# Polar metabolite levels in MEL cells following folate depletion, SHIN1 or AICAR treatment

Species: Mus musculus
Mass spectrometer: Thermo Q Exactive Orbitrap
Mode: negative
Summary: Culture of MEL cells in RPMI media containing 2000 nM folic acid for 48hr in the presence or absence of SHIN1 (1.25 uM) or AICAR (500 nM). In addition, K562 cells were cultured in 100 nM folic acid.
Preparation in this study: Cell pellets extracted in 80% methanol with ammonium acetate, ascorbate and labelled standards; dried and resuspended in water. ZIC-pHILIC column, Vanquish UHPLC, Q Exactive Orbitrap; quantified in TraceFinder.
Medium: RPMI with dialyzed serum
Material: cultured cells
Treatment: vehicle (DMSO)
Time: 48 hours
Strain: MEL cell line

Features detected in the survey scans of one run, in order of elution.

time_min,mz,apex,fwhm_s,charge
10.43,111.008,8.6e5,23,1
10.43,275.040,3.5e5,55,-
10.43,85.029,3.5e5,23,-
10.43,371.046,3.2e5,25,-
10.43,245.030,2.5e5,16,-
10.43,152.980,2.0e5,18,-
10.43,390.981,1.7e5,16,-
10.43,372.970,1.4e5,21,-
10.43,389.057,1.4e5,25,-
10.43,214.035,1.1e5,18,-
10.43,353.036,7.1e4,55,-
10.43,191.028,6.3e4,9,-
10.43,349.041,6.0e4,18,-
10.47,145.014,9.1e5,23,1
10.47,101.024,8.2e5,30,-
10.47,247.030,7.3e5,14,-
10.47,153.030,3.1e5,14,-
10.47,90.971,1.9e5,55,-
10.47,350.072,1.6e5,21,-
10.47,406.031,1.4e5,12,-
10.47,229.082,1.2e5,14,-
10.47,239.016,1.1e5,12,-
10.47,91.022,7.5e4,67,-
10.51,407.027,6.0e5,12,1
10.51,351.037,5.4e5,14,1
10.51,260.041,4.9e5,14,-
10.51,100.985,4.9e5,126,-
10.51,423.022,3.9e5,12,-
10.51,425.037,3.4e5,14,-
10.51,330.046,2.5e5,28,-
10.51,228.997,2.2e5,14,-
10.51,415.036,2.1e5,9,-
10.51,310.988,1.6e5,12,-
10.51,410.563,1.6e5,14,2
10.51,399.041,1.5e5,12,-
10.51,350.041,1.3e5,14,-
10.51,258.025,1.2e5,18,-
10.51,394.062,1.1e5,14,-
10.51,135.971,1.0e5,28,-
10.51,254.697,1.0e5,12,-
10.51,422.025,1.0e5,12,-
10.51,223.045,1.0e5,14,-
10.51,388.965,9.2e4,12,-
10.51,424.041,8.8e4,12,-
10.51,189.004,6.3e4,18,-
10.55,347.039,6.2e5,14,-
10.55,341.072,6.1e5,23,1
10.55,172.958,5.1e5,53,-
10.55,302.051,3.4e5,18,1
10.55,295.030,3.1e5,14,-
10.55,409.052,2.5e5,12,1
10.55,116.983,2.5e5,32,-
10.55,276.072,2.2e5,12,-
10.55,325.077,1.9e5,23,-
10.55,188.020,1.8e5,16,-
10.55,167.997,1.7e5,12,-
10.55,204.999,1.7e5,30,-
10.55,237.124,1.7e5,83,-
10.55,182.993,1.7e5,25,-
10.55,247.045,1.7e5,18,-
10.55,358.041,1.6e5,12,-
10.55,382.550,1.5e5,16,-
10.55,74.994,1.3e5,48,-
10.55,232.924,1.2e5,32,-
10.55,402.068,9.9e4,9,-
10.55,866.128,8.9e4,12,-
10.55,116.959,8.5e4,67,-
10.55,277.020,8.5e4,21,-
10.55,258.920,7.1e4,18,-
10.55,489.993,6.8e4,12,-
10.55,233.030,6.3e4,44,-
10.55,198.004,6.0e4,9,-
10.59,395.027,6.8e5,14,1
10.59,369.031,2.9e5,12,-
10.59,376.020,2.1e5,9,-
10.59,394.031,1.7e5,21,-
10.59,194.996,1.7e5,12,-
10.59,364.020,1.6e5,9,-
10.59,385.026,1.4e5,12,-
10.59,242.030,1.4e5,16,-
10.59,245.971,1.4e5,12,-
10.59,198.954,1.2e5,30,-
10.59,215.019,9.5e4,23,-
10.59,224.023,9.4e4,18,-
10.59,307.030,9.1e4,12,-
10.59,387.042,8.3e4,12,-
10.62,377.016,7.8e5,12,1
10.62,365.016,7.3e5,14,-
10.62,102.019,4.6e5,7,-
10.62,358.955,2.9e5,18,-
10.62,229.011,2.6e5,12,-
10.62,335.006,1.3e5,11,-
10.62,184.025,1.1e5,14,-
10.62,312.093,8.4e4,18,-
10.62,294.082,8.3e4,18,-
10.62,201.051,7.4e4,16,-
10.66,320.030,5.1e5,23,-
10.66,350.053,1.2e5,14,1
10.66,228.051,8.7e4,12,-
10.66,436.932,7.0e4,9,-
10.66,123.008,6.4e4,23,-
10.70,384.042,5.8e5,14,1
10.70,398.979,3.5e5,18,-
10.70,371.017,2.0e5,14,-
10.70,236.041,1.9e5,16,-
10.70,279.981,1.8e5,18,-
10.70,335.073,1.7e5,14,-
10.70,228.012,1.4e5,14,-
10.70,536.068,8.2e4,9,-
10.70,170.046,6.9e4,39,-
10.74,391.031,8.7e5,14,-
10.74,105.015,8.7e5,18,-
10.74,105.022,8.6e5,18,-
10.74,280.977,7.7e5,18,-
10.74,219.031,6.2e5,16,-
10.74,134.045,6.0e5,11,-
10.74,141.030,3.8e5,23,-
10.74,88.988,3.7e5,14,-
10.74,437.033,3.4e5,14,-
10.74,72.993,2.7e5,18,-
10.74,104.990,2.5e5,16,-
10.74,203.000,2.4e5,21,-
10.74,105.048,2.0e5,11,-
10.74,105.013,2.0e5,14,-
10.74,208.992,1.8e5,16,-
10.74,422.037,1.8e5,14,-
10.74,131.015,1.7e5,14,-
10.74,90.752,1.6e5,14,-
10.74,406.024,1.6e5,11,-
10.74,198.973,1.5e5,16,-
10.74,105.028,1.5e5,9,-
10.74,327.027,1.5e5,14,-
10.74,105.009,1.2e5,14,-
10.74,406.011,1.1e5,11,-
10.74,392.972,1.0e5,9,-
10.74,101.004,7.1e4,9,-
10.74,103.051,6.9e4,9,-
10.78,291.016,9.1e5,18,1
10.78,247.026,6.5e5,14,-
10.78,556.973,4.4e5,9,-
10.78,474.948,4.2e5,14,-
10.78,352.981,4.2e5,14,-
10.78,133.018,3.5e5,9,-
10.78,292.067,2.7e5,18,-
10.78,348.038,2.3e5,11,-
10.78,576.992,2.0e5,14,-
10.78,304.030,1.2e5,11,-
10.78,132.973,9.8e4,9,-
10.78,214.960,9.2e4,11,-
10.78,511.071,7.4e4,7,-
10.78,512.981,6.7e4,7,-
10.78,156.030,6.1e4,9,-
10.81,135.018,6.4e5,11,-
10.81,71.014,4.1e5,11,-
10.81,229.035,3.4e5,11,-
10.81,376.984,3.3e5,14,-
10.81,365.052,3.1e5,9,-
10.81,96.977,2.4e5,44,-
10.81,290.019,2.3e5,16,-
10.81,127.001,2.3e5,16,-
10.81,274.024,2.3e5,9,-
10.81,193.035,2.0e5,14,-
10.81,218.035,1.7e5,16,-
10.81,250.971,1.3e5,9,-
10.81,187.024,1.0e5,9,-
10.81,237.025,9.0e4,11,-
10.81,94.993,9.0e4,60,-
10.85,318.046,8.1e5,16,1
10.85,337.082,5.0e5,14,-
10.85,467.044,2.3e5,11,-
10.85,168.990,2.3e5,11,-
10.85,480.981,2.3e5,14,-
10.85,347.002,2.2e5,9,-
10.85,502.950,2.0e5,6,1
10.85,246.030,1.6e5,14,-
10.85,506.046,1.2e5,6,-
10.85,283.056,1.2e5,9,-
10.85,113.024,1.1e5,9,-
10.85,124.988,1.0e5,14,-
10.85,105.012,1.0e5,14,-
10.87,507.042,3.4e5,8,1
10.89,277.037,2.4e5,16,-
10.89,204.999,1.1e5,11,-
10.93,426.982,8.4e5,14,-
10.93,407.007,7.3e5,11,-
10.93,146.009,3.6e5,9,-
10.93,244.046,2.3e5,9,-
10.93,161.045,2.2e5,11,-
10.93,519.036,9.0e4,9,-
10.97,310.988,3.9e5,11,-
10.97,504.958,1.5e5,11,-
11.01,385.026,5.0e5,27,-
11.01,76.970,4.8e5,197,-
11.01,497.053,4.2e5,14,-
11.01,616.995,2.9e5,14,-
11.01,118.014,2.9e5,11,-
11.04,207.027,5.3e5,11,-
11.04,135.016,5.2e5,18,-
11.04,493.070,3.0e5,9,-
11.04,135.412,2.3e5,9,-
